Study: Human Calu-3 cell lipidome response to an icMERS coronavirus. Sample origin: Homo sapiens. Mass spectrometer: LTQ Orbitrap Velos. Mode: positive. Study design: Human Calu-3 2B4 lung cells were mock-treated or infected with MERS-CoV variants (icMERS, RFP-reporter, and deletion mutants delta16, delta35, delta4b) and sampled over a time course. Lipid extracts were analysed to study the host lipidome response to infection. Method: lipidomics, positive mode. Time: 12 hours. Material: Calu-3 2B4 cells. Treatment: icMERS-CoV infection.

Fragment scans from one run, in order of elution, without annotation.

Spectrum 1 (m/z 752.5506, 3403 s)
359.2791	1552
360.2725	2852
361.2653	1707
364.2746	4043
365.2892	5054
366.2699	2192
387.3067	1099
388.3030	2031
389.2989	1342
392.3261	7573
393.3039	10000
394.2798	5371
611.5975	8486
734.5921	4541

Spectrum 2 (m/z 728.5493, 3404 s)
93.0696	365
95.0853	872
107.0855	327
109.1011	413
121.1013	403
266.2845	765
267.2878	984
338.2776	311
363.2898	5259
364.2923	10000
365.2950	7319
366.2667	912

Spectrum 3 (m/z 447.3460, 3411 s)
85.0491	2361
99.0313	1693
141.0232	7866
148.9463	709
287.9153	455
289.0768	10000
307.1551	3506
429.4822	342
431.1919	379

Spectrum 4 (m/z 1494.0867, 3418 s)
628.6909	843
733.0339	1649
734.5510	8921
735.7307	5239
747.9467	948
748.8062	1331
760.7061	10000
761.8176	9805
762.8314	1526
774.8094	1779
775.8745	854
789.2772	799
918.1036	1050
1436.2755	1786

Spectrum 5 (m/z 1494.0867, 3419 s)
707.6763	514
732.6606	1340
733.6971	1932
734.7521	10000
747.7063	635
748.7180	461
760.7120	7178
761.7856	2174
762.7877	467
774.7213	1458
775.7498	580
917.7944	611
943.9287	428
1435.2378	458

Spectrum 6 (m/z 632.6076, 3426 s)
308.3221	10000
309.3163	1409
325.3633	1775
614.7335	3221
615.7256	5995
616.6841	1557

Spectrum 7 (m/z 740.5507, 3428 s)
361.3436	1290
362.3408	2507
363.3343	1765
378.3582	6719
379.3423	10000
380.3192	5151
599.6473	2070
681.5807	4253
697.6362	934
722.6778	3164

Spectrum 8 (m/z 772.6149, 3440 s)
183.9955	10000
184.9930	1555
185.9462	653
425.4026	310
629.6237	730
630.6870	550
631.6150	4829
648.7723	361
649.6603	564
712.4946	932
713.6439	1294
729.5779	4680
754.8113	323
755.7109	325

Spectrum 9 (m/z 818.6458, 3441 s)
183.9700	2045
633.6461	1733
677.5962	622
759.6035	10000
775.6133	441

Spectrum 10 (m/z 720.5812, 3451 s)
184.0255	10000
184.9786	1971
185.9962	343
478.3854	351
479.4102	495

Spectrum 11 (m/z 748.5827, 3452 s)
183.9701	10000
364.2313	1565
385.3469	543
607.5870	912
625.6372	339
705.5595	5562

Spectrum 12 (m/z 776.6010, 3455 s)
184.0055	4348
184.9808	988
385.3017	2881
390.3112	497
392.3296	10000
732.5972	1063
733.5995	881
758.7424	1282

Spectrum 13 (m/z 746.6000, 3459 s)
184.0138	10000
184.9945	2075
185.9877	439
504.3885	305
505.4258	592

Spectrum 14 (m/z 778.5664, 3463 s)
183.9731	702
385.3082	2048
386.2999	3228
387.2811	1637
389.3216	2433
390.3008	6265
392.3238	7759
393.3121	10000
394.2967	4209
759.6490	1711
760.6177	3916

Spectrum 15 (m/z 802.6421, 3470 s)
184.0231	3828
185.0183	695
385.3003	2634
418.3544	10000
661.6649	385
758.6113	1104
759.6282	565
784.8050	1304

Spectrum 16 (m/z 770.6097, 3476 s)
184.0072	4875
504.4324	426
629.6595	10000
710.6319	1007
711.6157	439

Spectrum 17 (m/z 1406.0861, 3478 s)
339.2398	1464
340.2745	1127
364.2315	5146
365.2782	3560
561.6216	683
562.5427	2009
563.5658	1056
685.6382	536
702.5703	6997
703.5913	10000
704.5555	5591
924.8640	742
925.9589	3335
926.7987	2876

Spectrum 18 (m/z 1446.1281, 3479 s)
603.5692	4187
702.5590	1143
742.5963	918
743.6394	2463
744.5993	10000
966.7623	575

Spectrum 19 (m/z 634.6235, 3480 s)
282.2937	2488
308.3358	2638
310.3786	975
325.3358	338
327.3696	8332
336.4115	670
353.4231	10000
355.4057	328

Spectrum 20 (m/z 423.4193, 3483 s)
331.3949	462
349.3772	1281
351.4104	391
369.4199	10000

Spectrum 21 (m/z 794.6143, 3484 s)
184.0088	4565
526.3986	365
653.6213	10000
734.6274	1538
735.6073	664

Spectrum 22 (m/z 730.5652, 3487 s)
184.0735	2737
292.3004	351
293.3032	442
339.2896	6445
340.2929	10000
341.2958	5718
390.2770	966
391.2803	1674
392.2835	911

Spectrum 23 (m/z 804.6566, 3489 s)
184.0682	486
390.3084	2507
415.4711	934
418.3661	1023
419.3703	1891
420.3851	1042
605.6401	10000
619.6286	802
635.6758	548
663.7231	2700
745.6484	1918
746.7054	2637
761.6543	787
786.7050	1276

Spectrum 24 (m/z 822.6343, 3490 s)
184.0066	10000
185.0149	958
639.6394	1090
681.7574	441
763.0087	401
763.6849	5103

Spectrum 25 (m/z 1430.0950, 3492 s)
339.2776	2058
364.2750	1990
390.2693	4023
462.4240	404
561.5123	1070
587.6296	1642
684.6123	457
702.0214	684
702.6370	5630
710.5891	335
727.8962	950
728.6152	10000
950.8546	4185

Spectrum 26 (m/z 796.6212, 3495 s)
184.0171	10000
184.9931	718
527.4135	334
613.6281	765
655.6799	2344
736.7083	1169
737.6138	4680

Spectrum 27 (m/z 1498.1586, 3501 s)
722.7494	1617
746.4803	4065
749.0256	1313
749.6310	3999
753.6935	1113
796.6368	10000
996.8684	1431
1124.9220	5791
1132.7748	1215
1226.7062	1216
1351.8951	1565
1362.3707	1329
1439.1379	2047
1479.9233	3135

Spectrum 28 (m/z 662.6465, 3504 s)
308.2953	4113
309.2988	4531
310.3017	863
336.3263	292
337.3301	440
353.3532	5637
354.3565	7604
355.3593	1692
662.6478	10000

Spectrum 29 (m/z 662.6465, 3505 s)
308.3142	2141
309.2847	2586
310.2935	695
337.3423	727
353.3823	7006
354.3693	10000
355.3452	2941

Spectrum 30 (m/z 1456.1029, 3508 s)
364.2594	2008
392.2892	4326
393.2537	2048
563.4902	5674
702.5133	1976
703.5871	2800
704.7039	6006
728.5637	3901
752.5176	10000
753.6230	8813
754.5840	4797
954.0842	1351
954.9972	2012
976.8834	1644

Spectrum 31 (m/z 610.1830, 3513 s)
149.0450	850
221.0846	2411
239.0953	699
266.9991	433
281.0515	1527
285.0099	869
299.0621	1009
355.0703	10000
400.9850	1003
415.0372	1061
489.0560	426

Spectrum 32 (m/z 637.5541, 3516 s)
305.3361	681
307.2724	10000
311.3679	537
369.4248	327
563.6873	326
581.3527	1621
619.6443	3398
637.5541	2656

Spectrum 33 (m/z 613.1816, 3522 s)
149.0449	2542
221.0843	3650
222.0847	2520
223.0811	2175
282.0515	1555
283.0484	1710
285.0097	1824
287.0068	2269
355.0702	4626
356.0705	8320
357.0676	10000
358.0678	9741
402.9826	1671
403.9826	2186

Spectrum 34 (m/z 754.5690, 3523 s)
362.3636	387
390.3755	355
392.3994	1132
393.4083	1525
394.3825	687
613.6531	10000
736.7103	453

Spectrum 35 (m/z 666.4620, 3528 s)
440.2066	557
441.2108	1068
442.2151	615
496.2698	3193
497.2726	9937
498.2753	10000
552.3333	1211
553.3356	5479
554.3387	9521
609.3978	762
610.4020	2893

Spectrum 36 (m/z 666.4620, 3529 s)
553.4749	677
554.4436	1100
608.6653	410
609.6409	3391
610.5067	10000

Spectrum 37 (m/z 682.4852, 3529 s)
324.3742	3286
325.2756	2038
409.3029	1046
493.5195	1098
537.6451	3926
549.6325	2241
558.6483	1401
559.4977	3813
562.6168	1726
583.5105	1149
609.4449	1077
639.1669	1109
664.6776	3020
665.5858	10000

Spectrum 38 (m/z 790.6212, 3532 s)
183.9840	10000
184.9979	1937
185.9963	434

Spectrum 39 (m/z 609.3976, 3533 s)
149.0449	772
221.0847	1907
239.0961	671
281.0517	1355
285.0099	831
299.0625	906
355.0704	10000
400.9858	717
415.0375	1178
496.2698	2489
497.2726	5625
552.3309	887
553.3356	3792
609.3958	723

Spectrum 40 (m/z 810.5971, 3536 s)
146.9820	10000
184.0736	2805
467.2542	500
605.5513	5366
627.5326	8477
628.5383	453
751.5253	2791
810.6018	1043

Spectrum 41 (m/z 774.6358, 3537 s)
184.0285	10000
185.0096	1755
185.9974	394
633.6589	720
731.6076	2639

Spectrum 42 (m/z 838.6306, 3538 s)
184.0134	10000
653.6306	1742
779.6896	1106

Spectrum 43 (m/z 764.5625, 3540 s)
184.0235	10000
185.0159	3237
186.0233	1149
378.3277	461
664.6487	465
665.6806	800

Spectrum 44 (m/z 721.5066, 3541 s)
184.0424	10000
185.0222	1848
364.3237	314
581.7615	415
663.5521	1114

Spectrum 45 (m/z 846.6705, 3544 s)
184.1016	774
661.7498	3604
705.7318	10000
786.6850	991
787.6724	5693
788.7148	2717

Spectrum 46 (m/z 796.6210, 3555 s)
184.0095	10000
655.6507	3394
735.6755	448
736.6147	4883
737.5871	2452
752.6185	497

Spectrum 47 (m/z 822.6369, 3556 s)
183.9655	10000
681.6400	1271
763.6245	807

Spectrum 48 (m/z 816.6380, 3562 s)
184.0270	10000
185.0023	2363
185.9886	881
432.4470	1423
631.6632	1558
693.5790	324
757.6560	2712
798.7005	469

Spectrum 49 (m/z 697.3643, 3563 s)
305.3444	1868
323.3408	10000
340.0605	2720
678.8213	616
680.2879	7949

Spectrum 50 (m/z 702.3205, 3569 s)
339.3270	2162
364.2957	10000
390.4052	316
392.3686	429
684.6707	1582

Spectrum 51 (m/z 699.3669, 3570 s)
280.2861	1329
295.2372	387
305.2899	1722
306.3121	651
307.3179	752
323.3044	7603
324.3457	4526
325.3504	3779
340.0324	1460
341.0303	613
342.0454	1285
680.0486	337
681.1229	1289
682.2787	10000

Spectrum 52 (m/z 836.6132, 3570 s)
146.9819	9829
184.0736	3650
467.2537	609
631.5661	5420
653.5476	10000
777.5408	2617
836.6172	1014

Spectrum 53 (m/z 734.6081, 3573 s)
184.0116	10000
593.6097	1821
636.6119	845

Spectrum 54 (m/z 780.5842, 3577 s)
363.3356	882
387.3696	901
388.3581	1803
389.3835	1327
390.3479	1571
392.3715	4082
393.3845	5615
394.3648	3022
418.4083	4065
420.4519	704
421.4188	1085
639.7218	10000
721.6516	4402
762.6533	2688

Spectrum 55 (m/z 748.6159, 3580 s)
184.0066	8750
184.9902	2161
185.9691	786
364.2862	589
605.6378	958
606.7177	1094
607.6379	10000

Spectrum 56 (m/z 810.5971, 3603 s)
146.9819	10000
184.0736	2290
467.2540	602
605.5512	5503
627.5324	8765
751.5248	2839
810.6049	1102

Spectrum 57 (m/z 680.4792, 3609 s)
424.4629	796
521.6221	842
535.6241	922
583.5923	836
593.8245	910
617.7487	769
620.5564	936
623.8710	1408
624.5013	2471
635.5002	1963
645.5312	1061
661.7070	890
662.6793	10000
663.5103	4311

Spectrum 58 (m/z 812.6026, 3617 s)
146.9819	9106
147.9853	554
184.0735	3298
207.9982	2805
468.2570	302
605.5510	1433
606.5537	3606
607.5579	1266
627.5317	1843
628.5351	10000
629.5394	3640
751.5209	506
752.5276	6963
753.5320	2847

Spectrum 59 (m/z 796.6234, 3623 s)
183.9597	10000
613.6231	531
616.7440	553
654.9289	482
655.6000	6289
735.7669	558
736.6097	4146
737.5988	4890

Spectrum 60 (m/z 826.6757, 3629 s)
120.9660	1417
164.0083	1705
167.9794	414
184.0733	10000
185.0770	569
222.0139	1283
335.3303	735
487.2224	1175
605.5511	708
627.5287	472
643.5829	920
685.5527	3315
767.5790	817
783.5284	2976

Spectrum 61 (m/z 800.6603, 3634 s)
184.0538	10000
185.0249	1664
186.0556	356
620.6803	1063
659.0046	365
659.6964	3228
677.7523	633
741.0109	435
741.8475	460
742.8052	586
757.6476	3318
758.6351	817
781.6718	366
782.7469	4492

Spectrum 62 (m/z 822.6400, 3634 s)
184.0735	4390
822.6433	10000

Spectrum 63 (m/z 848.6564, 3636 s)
184.0735	1700
311.2955	51
848.6583	10000

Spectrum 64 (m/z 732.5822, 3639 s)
95.0854	512
184.0737	10000
295.3185	600
339.2899	3970
340.2932	6167
341.2963	3621
364.2615	565
365.2653	699
367.3214	2625
368.3248	5015
369.3276	3394
392.2929	585
393.2967	997
394.2998	553

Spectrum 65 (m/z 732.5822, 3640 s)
184.0081	1331
339.2824	1382
340.2957	2163
341.3033	1285
364.2900	5400
365.2635	6733
366.2575	3542
367.3187	1154
368.3285	2211
369.3397	1576
392.3383	6196
393.3198	10000
394.2960	6079
714.6254	5078

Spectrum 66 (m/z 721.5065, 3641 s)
183.9745	10000
184.9566	717
580.5879	450
703.7031	724

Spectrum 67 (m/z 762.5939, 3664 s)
184.0042	10000
185.0190	1477
186.0156	457
577.5870	944
621.7631	383
638.6771	370
663.5144	627
744.7487	365

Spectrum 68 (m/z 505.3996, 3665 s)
151.0707	600
179.2078	332
211.1723	370
259.0626	397
263.3262	448
309.3064	335
431.4338	398
445.3751	866
447.2896	1018
469.5542	974
477.3333	465
487.5488	10000
488.4921	1657
497.1799	2192

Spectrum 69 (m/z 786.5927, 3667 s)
183.9574	10000
645.6196	4912
726.5684	687
727.5453	575
768.7202	304

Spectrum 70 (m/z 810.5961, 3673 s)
146.9819	10000
184.0735	8813
250.2534	747
251.2569	486
262.2532	3977
263.2566	2913
280.2640	342
467.2536	619
605.5507	5464
626.5837	662
627.5315	7441
629.6055	421
751.5219	1976
810.5970	691

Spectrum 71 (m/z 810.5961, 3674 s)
184.0286	320
627.6703	1636
628.7658	489
629.7596	2085
630.7463	1075
647.7570	826
648.8524	518
669.7449	974
750.8666	1505
751.6694	10000
792.7966	744

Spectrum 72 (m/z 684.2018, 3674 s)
147.0658	815
149.0450	2791
221.0846	4524
225.0433	2617
239.0953	1344
266.9993	887
281.0514	1708
285.0100	1819
299.0620	1213
341.0181	10000
355.0705	6826
359.0290	7642
400.9852	1597
429.0889	4077

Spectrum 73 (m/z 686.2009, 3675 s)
149.0449	5151
221.0845	6514
225.0432	3518
281.0518	2396
341.0179	9028
342.0183	5078
343.0156	10000
355.0704	5698
356.0701	3477
357.0681	6240
359.0287	6167
360.0295	3650
361.0262	7598
431.0873	5127

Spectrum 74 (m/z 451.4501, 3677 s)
109.1225	8236
111.1237	8929
125.1243	9189
149.1434	8476
153.1430	8066
163.1410	8005
177.1677	7863
181.1926	8156
195.2084	8708
209.2090	9443
223.2465	9052
237.2484	8835
265.3134	10000
293.3627	8373

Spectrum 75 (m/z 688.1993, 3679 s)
149.0449	3828
221.0844	3643
223.0806	3806
341.0176	2910
342.0190	3035
343.0154	10000
344.0162	3865
345.0145	3948
357.0674	5728
359.0606	2825
361.0262	7178
362.0257	3062
363.0242	2544
431.0871	3308

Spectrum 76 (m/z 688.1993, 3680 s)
342.0509	499
343.0204	1306
344.0551	616
345.0605	688
355.1842	661
356.2084	653
357.0592	1881
358.0680	787
359.0681	864
429.1052	1605
430.1354	2563
431.0956	10000
432.0956	5205
433.0891	8242

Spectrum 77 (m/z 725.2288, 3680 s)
361.3332	2764
364.2508	10000
365.2450	3333
425.3312	3679
451.3611	2595
577.6069	5586
578.6332	4524
600.7234	4983
601.5086	2444
627.6350	4534
666.6586	4458
681.5310	3940
682.5102	2891
707.7659	2969

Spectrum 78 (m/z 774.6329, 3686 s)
184.0312	10000
184.9901	1357
505.4634	309
633.6924	1224
731.6249	312

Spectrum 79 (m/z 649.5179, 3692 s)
259.1813	1420
261.1954	318
363.3048	4805
391.2893	10000
405.2921	304
631.6748	703

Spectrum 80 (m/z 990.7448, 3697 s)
547.4965	2350
648.8523	10000
796.8695	1739
810.8726	3192
828.7207	1773
831.7131	1860
845.1245	1670
913.0900	2126
930.8497	2915
933.0693	2135
938.8820	1691
955.8550	1686
972.9209	6282
973.8403	2470

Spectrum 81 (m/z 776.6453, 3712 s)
183.9644	10000
184.9703	2260
185.9488	611
635.7197	446
652.6215	4980

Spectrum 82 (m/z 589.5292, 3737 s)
279.3212	556
307.3830	2763
325.3329	866
405.4037	507
513.6265	479
515.6859	687
523.7401	492
529.6109	745
531.6536	1474
547.5707	671
553.5345	1099
571.5839	10000
572.5581	2521
573.4082	907

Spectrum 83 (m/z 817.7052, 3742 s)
183.9967	10000
185.0116	2327
186.0805	685
799.7616	1094

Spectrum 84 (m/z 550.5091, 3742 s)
95.0850	2034
109.1002	1331
135.9839	1580
184.0730	10000
270.2396	2162
284.2939	4809
319.2798	1223
324.0521	1474
326.8643	1360
350.3072	2629
362.4156	1375
493.9821	1460
520.5631	1943

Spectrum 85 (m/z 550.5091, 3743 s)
184.1158	404
239.1825	591
270.3278	1264
284.3322	780
350.3829	460
475.8830	412
477.5251	10000
478.5362	769
491.4951	432
495.3383	5159
520.6831	430
532.5023	3713
533.5029	5834
541.6074	922

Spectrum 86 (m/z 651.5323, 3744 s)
165.0939	1390
191.1831	1053
205.1636	2090
259.2542	1157
261.2441	6005
307.2873	1053
363.3236	3644
364.4401	1723
365.3472	4656
391.3731	2218
392.3475	3960
393.3539	10000
405.3597	5084
633.8412	1780

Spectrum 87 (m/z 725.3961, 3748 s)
333.3460	2515
340.0173	3013
351.3892	10000
352.0045	337
364.3140	1217
365.3328	524
600.6370	367
627.7688	480
666.6433	1251
681.6645	748
682.6866	573
707.0318	936
708.3158	6177

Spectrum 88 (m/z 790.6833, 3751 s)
184.0202	10000
184.9635	1044
605.6271	1804
772.8341	493

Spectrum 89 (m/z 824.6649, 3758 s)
183.9829	2871
683.6514	10000
765.6363	1158

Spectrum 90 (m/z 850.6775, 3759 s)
124.9998	275
184.0735	8315
850.6737	10000

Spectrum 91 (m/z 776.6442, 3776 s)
183.9525	10000
184.9462	2825
186.0205	739
392.3521	797
591.6299	521
635.6185	309
652.6390	1461
758.5581	352
